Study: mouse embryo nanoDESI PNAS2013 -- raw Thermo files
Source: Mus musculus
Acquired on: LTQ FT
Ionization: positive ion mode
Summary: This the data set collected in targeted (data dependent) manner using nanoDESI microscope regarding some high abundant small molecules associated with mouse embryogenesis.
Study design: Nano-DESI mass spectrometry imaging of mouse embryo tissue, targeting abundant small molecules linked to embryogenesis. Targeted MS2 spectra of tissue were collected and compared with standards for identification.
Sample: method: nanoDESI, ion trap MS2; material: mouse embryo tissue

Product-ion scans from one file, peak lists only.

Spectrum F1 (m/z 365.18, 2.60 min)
strong (>30%): 203.031 305.124
medium (5-30%): 201.858 306.081 335.189 347.119
weak (<5%): 204.051 347.951

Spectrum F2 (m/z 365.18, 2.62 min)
strong (>30%): 202.995 305.114 306.101
medium (5-30%): 201.801 203.981 269.134 302.869 335.233 347.397
weak (<5%): 172.091 245.091 317.182 318.091

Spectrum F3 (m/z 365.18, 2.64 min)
strong (>30%): 203.072 305.158
medium (5-30%): 306.349 335.276 347.088
weak (<5%): 216.818

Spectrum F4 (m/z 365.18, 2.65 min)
strong (>30%): 203.035 305.141
medium (5-30%): 204.001 275.150 306.243 335.109 347.171
weak (<5%): 185.036 204.909 348.140

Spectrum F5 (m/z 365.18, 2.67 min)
strong (>30%): 202.878 305.010
medium (5-30%): 201.993 245.072 306.077 335.236 347.239
weak (<5%): 317.132 348.136

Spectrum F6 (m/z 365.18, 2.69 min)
strong (>30%): 203.011 305.148 347.133
medium (5-30%): 306.190
weak (<5%): 217.000 346.230

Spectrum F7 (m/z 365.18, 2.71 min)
strong (>30%): 202.990 305.003 347.132
medium (5-30%): 306.094 335.235 348.192
weak (<5%): 222.857 245.091 275.000 320.273

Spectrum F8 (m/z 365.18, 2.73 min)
strong (>30%): 202.970 305.012
medium (5-30%): 306.140 347.084
weak (<5%): 201.771 203.952 229.132 253.042 274.955 288.910

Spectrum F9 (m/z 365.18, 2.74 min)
strong (>30%): 202.939 305.029
medium (5-30%): 185.061 347.116
weak (<5%): 203.953 222.818 331.952 335.135

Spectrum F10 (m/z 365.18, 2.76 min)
strong (>30%): 203.031 305.135
medium (5-30%): 335.265 347.138
weak (<5%): 176.000 185.047 217.138 245.136 306.070 348.273

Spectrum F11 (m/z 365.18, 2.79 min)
strong (>30%): 202.952 305.084
medium (5-30%): 306.173 335.111 347.182
weak (<5%): 185.036

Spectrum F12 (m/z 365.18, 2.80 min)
strong (>30%): 202.923 304.964
medium (5-30%): 305.740 306.300 335.200 347.202
weak (<5%): 184.861

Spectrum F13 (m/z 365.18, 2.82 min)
strong (>30%): 202.942 305.106
medium (5-30%): 305.998 335.006 347.146
weak (<5%): 204.046 275.000

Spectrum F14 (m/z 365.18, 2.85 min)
strong (>30%): 202.941 305.056
medium (5-30%): 306.117 347.136
weak (<5%): 348.408

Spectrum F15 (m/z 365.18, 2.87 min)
strong (>30%): 202.908 305.051
medium (5-30%): 306.037 347.107
weak (<5%): 204.048 244.865 275.097 347.951

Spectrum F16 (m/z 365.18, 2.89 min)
strong (>30%): 202.935 305.139
medium (5-30%): 335.170 347.070
weak (<5%): 204.058 275.236 306.279 348.227

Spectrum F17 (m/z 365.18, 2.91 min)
strong (>30%): 203.071 305.097
medium (5-30%): 335.078 347.124
weak (<5%): 203.958 275.040 306.224

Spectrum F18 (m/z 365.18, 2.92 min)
strong (>30%): 203.023 304.987
medium (5-30%): 184.998 306.150 335.163 347.184
weak (<5%): 203.870

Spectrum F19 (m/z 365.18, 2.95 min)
strong (>30%): 203.069 305.005
medium (5-30%): 306.124 334.916 347.038
weak (<5%): 204.000 275.086 348.324

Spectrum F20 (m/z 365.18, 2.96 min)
strong (>30%): 203.067 305.062
medium (5-30%): 306.213 347.134
weak (<5%): 143.000 154.863 348.230

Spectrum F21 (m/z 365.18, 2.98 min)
strong (>30%): 203.022 305.134
medium (5-30%): 185.012 306.244 335.226 347.166
weak (<5%): 244.956

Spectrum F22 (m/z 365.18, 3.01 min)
strong (>30%): 202.949 305.109
medium (5-30%): 306.064 347.164
weak (<5%): 204.052 245.137 335.136

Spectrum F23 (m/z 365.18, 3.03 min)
strong (>30%): 203.075 305.119
medium (5-30%): 306.033 347.168
weak (<5%): 143.000 185.042 275.041 335.217 348.047

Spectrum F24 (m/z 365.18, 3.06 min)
strong (>30%): 202.963 305.137
medium (5-30%): 335.321 347.116
weak (<5%): 184.909 206.909 275.000 306.134

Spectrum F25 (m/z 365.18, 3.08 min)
strong (>30%): 202.998 305.164
medium (5-30%): 306.132 347.147
weak (<5%): 335.135

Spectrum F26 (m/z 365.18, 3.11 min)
strong (>30%): 202.995 305.147 347.142
medium (5-30%): 306.190
weak (<5%): 184.909 204.091 335.182 337.182

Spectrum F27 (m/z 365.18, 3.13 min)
strong (>30%): 203.071 305.026
medium (5-30%): 306.109 335.103 347.159
weak (<5%): 143.091 185.091 275.045 317.182

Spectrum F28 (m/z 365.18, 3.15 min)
strong (>30%): 202.998 305.130 346.999
medium (5-30%): 306.134 335.281
weak (<5%): 204.135

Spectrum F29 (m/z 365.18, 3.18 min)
strong (>30%): 203.045 305.171
medium (5-30%): 306.226 347.170
weak (<5%): 185.045 335.182

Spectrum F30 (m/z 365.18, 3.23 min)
strong (>30%): 202.902 305.151
medium (5-30%): 306.050 335.315 347.120
weak (<5%): 245.000

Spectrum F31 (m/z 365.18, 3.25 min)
strong (>30%): 203.067 305.024
medium (5-30%): 306.137 347.226
weak (<5%): 335.044

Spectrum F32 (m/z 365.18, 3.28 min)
strong (>30%): 203.050 305.151
medium (5-30%): 306.039 335.173
weak (<5%): 245.000 347.000

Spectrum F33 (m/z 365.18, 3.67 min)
strong (>30%): 203.068 305.115
medium (5-30%): 347.226
weak (<5%): 306.091

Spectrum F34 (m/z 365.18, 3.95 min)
strong (>30%): 203.056 305.101
medium (5-30%): 275.043 306.106 347.051
weak (<5%): 335.091 348.273

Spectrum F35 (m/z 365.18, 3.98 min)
strong (>30%): 203.031 305.013
medium (5-30%): 347.153
weak (<5%): 185.055 204.106 306.137 335.185

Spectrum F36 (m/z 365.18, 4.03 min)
strong (>30%): 203.001 305.118
medium (5-30%): 347.169
weak (<5%): 204.091 335.182
